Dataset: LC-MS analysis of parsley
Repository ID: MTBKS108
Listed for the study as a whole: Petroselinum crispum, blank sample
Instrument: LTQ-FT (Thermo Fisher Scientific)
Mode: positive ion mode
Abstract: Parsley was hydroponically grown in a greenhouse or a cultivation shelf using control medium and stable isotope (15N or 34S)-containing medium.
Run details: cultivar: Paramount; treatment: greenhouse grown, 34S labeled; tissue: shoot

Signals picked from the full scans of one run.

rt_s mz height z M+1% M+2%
3357 526.2422 2.1e4 - - -
3359 578.1868 3.5e4 1 33 -
3359 654.0916 2.7e4 1 34 19
3361 597.1016 3.0e4 1 33 -
3363 1048.3102 3.8e4 1 53 16
3363 183.0860 2.2e4 - - -
3370 418.2072 3.7e4 1 22 -
3370 821.2502 3.2e4 1 50 17
3374 183.0863 2.3e4 - - -
3376 1169.4285 9.6e4 1 59 25
3378 831.2353 3.4e4 1 44 -
3385 749.2673 2.3e4 1 31 -
3389 644.1473 4.9e4 2 68 -
3389 455.1428 4.8e4 - - -
3389 636.1616 4.3e4 1 28 14
3389 183.0864 3.1e4 - - -
3389 650.0276 2.1e4 - - -
3391 952.2395 3.3e4 2 65 -
3391 634.2317 3.1e4 1 26 -
3391 736.7265 2.5e4 - - -
3391 1381.3157 2.3e4 - - -
3393 494.1665 6.0e4 1 36 -
3393 526.2391 3.5e4 - - -
3393 620.1958 3.0e4 - - -
3393 581.6451 2.9e4 - - -
3393 307.1025 2.4e4 - - -
3395 453.1306 1.1e5 1 28 -
3395 655.1442 6.3e4 - - -
3395 639.1698 5.9e4 1 36 -
3395 526.2486 4.9e4 - - -
3395 1233.2934 4.8e4 1 56 26
3395 1069.2651 3.6e4 1 66 -
3395 636.6632 2.4e4 2 51 -
3395 442.0473 2.1e4 - - -
3397 581.6213 5.5e4 - - -
3397 271.0815 5.3e4 - - -
3397 923.2851 5.2e4 1 45 21
3397 650.0433 4.9e4 - - -
3397 1296.4883 3.6e4 1 58 -
3397 690.6695 3.4e4 - - -
3397 442.0338 2.1e4 - - -
3399 494.1668 5.5e4 1 40 -
3399 471.1406 5.2e4 - - -
3399 1337.3829 3.4e4 1 57 -
3399 519.1142 3.2e4 - - -
3399 289.0920 2.1e4 - - -
3402 1106.3555 6.3e4 1 57 21
3402 613.9178 3.6e4 - - -
3402 1381.2692 3.6e4 - - -
3402 662.2461 3.0e4 1 39 -
3402 1105.0299 2.7e4 - - -
3402 634.1782 2.6e4 - - -
3402 307.1026 2.6e4 - - -
3402 526.2097 2.6e4 - - -
3402 599.1773 2.4e4 1 35 -
3402 656.1476 2.1e4 - - -
3404 650.0314 4.8e4 - - -
3404 409.2826 2.1e4 - - -
3406 865.2423 6.3e4 1 42 -
3406 395.0816 3.3e4 - - -
3406 552.5446 2.8e4 - - -
3406 453.1228 2.7e4 - - -
3406 617.1527 2.5e4 - - -
3408 526.2239 5.4e4 - - -
3408 581.6126 5.4e4 - - -
3408 613.9285 4.0e4 - - -
3408 552.5353 3.5e4 - - -
3408 479.1555 3.1e4 - - -
3408 559.1131 2.6e4 - - -
3408 442.0274 2.4e4 - - -
3408 409.2880 2.2e4 - - -
3410 1048.3122 8.8e4 1 70 23
3410 526.2302 3.4e4 - - -
3410 1241.3237 2.4e4 1 98 -
3413 604.2036 5.6e4 1 42 -
3413 480.4900 4.6e4 - - -
3413 395.0821 3.6e4 - - -
3413 409.3079 2.7e4 - - -
3413 971.2487 2.3e4 1 60 -
3415 703.1887 3.2e4 1 42 -
3415 491.1748 3.2e4 - - -
3415 391.2844 2.4e4 - - -
3415 562.1521 2.3e4 - - -
3417 576.1569 1.2e5 - - -
3417 395.0907 1.1e5 1 27 -
3417 377.0871 1.0e5 - - -
3417 643.1519 7.0e4 - - -
3417 581.6432 6.6e4 - - -
3417 526.2500 6.3e4 - - -
3417 650.0683 6.2e4 - - -
3417 613.9550 5.0e4 - - -
3417 552.5617 4.1e4 - - -
3417 736.7417 3.9e4 - - -
3417 576.1418 3.7e4 1 40 -
3417 395.0857 3.5e4 - - -
3417 850.0836 2.9e4 - - -
3417 526.2585 2.9e4 - - -
3417 579.1801 2.5e4 - - -
3417 920.9193 2.2e4 - - -
3419 1347.3302 7.3e4 1 63 -
3419 442.0519 3.2e4 - - -
3419 581.6583 2.7e4 - - -
3419 1396.8563 2.4e4 - - -
3422 650.0339 5.3e4 - - -
3422 526.2227 4.8e4 - - -
3422 1117.1717 4.1e4 1 81 36
3422 935.2272 3.0e4 - - -
3422 1134.1927 2.8e4 - - -
3424 789.1578 9.4e4 1 39 11
3424 597.1018 7.0e4 1 23 -
3424 581.6297 6.4e4 - - -
3424 650.0520 6.1e4 - - -
3424 526.2402 5.7e4 - - -
3424 413.1011 5.6e4 1 22 -
3424 690.6803 4.5e4 - - -
3424 480.4800 4.3e4 - - -
3424 736.7196 4.2e4 - - -
3424 577.1607 4.2e4 1 20 -
3424 1155.2419 4.0e4 1 59 -
3424 789.1318 3.6e4 - - -
3424 552.5507 3.6e4 - - -
3424 413.0924 3.2e4 - - -
3424 1144.7470 2.6e4 1 75 -
3424 409.3009 2.3e4 - - -
3426 1134.2467 6.8e4 1 67 -
3426 607.1306 6.1e4 - - -
3426 625.1412 6.1e4 1 31 -
3426 850.0460 2.7e4 - - -
3426 519.1143 2.7e4 - - -
3426 1139.2696 2.6e4 1 72 -
3426 644.1552 2.5e4 - - -
3426 789.3408 2.5e4 - - -
3426 1349.3353 2.5e4 - - -
3426 1396.3569 2.1e4 1 95 -
3428 526.2295 5.2e4 - - -
3428 581.1276 3.9e4 1 34 -
3428 792.1981 3.7e4 - - -
3428 552.5405 3.3e4 - - -
3428 850.0592 3.0e4 - - -
3428 613.9440 2.2e4 - - -
3428 396.0861 2.1e4 - - -
3430 581.6202 5.9e4 - - -
3430 771.1789 4.5e4 1 32 -
3430 480.4713 3.5e4 - - -
3430 183.0864 2.8e4 - - -
3430 442.0342 2.7e4 - - -
3434 586.1054 5.9e4 2 48 -
3434 581.6068 3.1e4 - - -
3434 578.1195 2.7e4 2 74 -
3434 1144.2464 2.4e4 1 96 49
3434 841.3379 2.2e4 2 61 -
3436 865.1743 4.5e4 2 91 -
3436 857.1892 2.7e4 2 67 -
3438 654.0915 3.3e4 1 30 24
3438 453.1393 2.7e4 - - -
3438 562.2685 2.6e4 - - -
3440 721.1987 6.1e4 1 34 -
3451 309.0969 3.1e4 1 16 -
3455 801.2238 2.3e4 1 36 -
3460 1191.2835 6.3e4 1 58 26
3466 803.2177 7.0e4 1 44 11
3473 733.1972 3.3e4 1 34 -
3473 183.0862 2.4e4 - - -
3477 857.2493 5.4e4 1 40 12
3477 183.0861 2.3e4 - - -
3486 835.2654 6.5e4 1 44 12
3492 601.2657 7.2e4 1 36 8
3492 439.3569 2.3e4 1 32 -
3499 617.1863 3.8e4 1 40 -
3501 819.2704 5.1e4 1 37 13
3503 183.0861 2.2e4 - - -
3507 897.3173 2.7e4 1 56 18
3511 962.3077 2.4e4 1 55 14
3514 469.2356 9.4e4 2 46 -
3514 494.2372 7.4e4 1 28 -
3514 468.2377 4.4e4 2 48 -
3514 492.2414 3.7e4 1 32 -
3514 473.1441 3.6e4 1 23 -
3516 309.0968 1.1e5 1 14 -
3516 420.2228 4.9e4 1 18 -
3518 801.2239 2.6e4 1 41 -
3520 663.3027 5.2e4 1 35 8
3529 183.0861 2.5e4 - - -
3531 859.2652 4.3e4 1 46 14
3531 831.2341 2.4e4 1 48 -
3538 183.0862 2.5e4 - - -
3540 771.2129 2.3e4 1 40 11
3542 678.2854 3.1e4 1 32 -
3544 422.2853 2.2e4 2 38 -
3551 444.2984 2.4e4 2 40 -
3553 634.2128 1.1e5 1 31 6
3553 617.1862 5.1e4 1 30 9
3553 471.1495 3.0e4 1 18 -
3553 183.0858 2.4e4 - - -
3555 453.1390 3.4e4 1 24 -
3558 801.2230 1.0e5 1 37 11
3558 781.1971 4.2e4 1 47 13
3558 466.3114 2.4e4 2 56 -
3558 952.3605 2.3e4 1 59 17
3564 652.1588 2.1e4 - - -
